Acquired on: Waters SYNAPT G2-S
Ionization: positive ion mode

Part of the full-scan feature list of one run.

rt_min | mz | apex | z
4.14 | 173.863 | 8.8e1 | -
4.15 | 143.953 | 2.2e2 | -
4.15 | 230.880 | 3.9e2 | -
4.15 | 138.957 | 2.1e2 | -
4.17 | 124.950 | 1.9e2 | -
4.17 | 258.873 | 3.0e2 | -
4.17 | 145.923 | 2.2e2 | -
4.17 | 122.054 | 1.6e2 | -
4.17 | 188.929 | 1.1e2 | -
4.20 | 230.877 | 2.9e2 | -
4.20 | 166.952 | 1.7e2 | -
4.20 | 263.857 | 8.1e1 | -
4.21 | 125.982 | 2.2e2 | -
4.21 | 115.963 | 7.0e1 | -
4.21 | 111.963 | 2.6e2 | -
4.21 | 139.957 | 1.8e2 | -
4.21 | 92.964 | 1.2e2 | -
4.22 | 137.957 | 2.8e2 | -
4.22 | 184.916 | 1.6e2 | -
4.22 | 179.983 | 2.2e2 | -
4.22 | 199.171 | 1.7e2 | -
4.22 | 150.907 | 8.2e1 | -
4.23 | 108.957 | 3.4e2 | -
4.23 | 161.089 | 1.2e2 | -
4.23 | 95.970 | 2.7e2 | -
4.23 | 201.879 | 2.5e2 | -
4.23 | 179.911 | 1.3e2 | -
4.23 | 207.974 | 1.3e2 | -
4.23 | 319.938 | 1.0e2 | -
4.23 | 202.886 | 9.1e1 | -
4.23 | 181.099 | 6.4e1 | -
4.24 | 182.953 | 4.4e2 | -
4.24 | 208.934 | 3.6e2 | -
4.24 | 141.976 | 2.8e2 | -
4.24 | 280.860 | 1.6e2 | -
4.24 | 140.087 | 1.4e2 | -
4.24 | 191.924 | 1.0e2 | -
4.24 | 197.119 | 9.9e1 | -
4.24 | 114.965 | 3.0e2 | -
4.24 | 116.971 | 2.6e2 | -
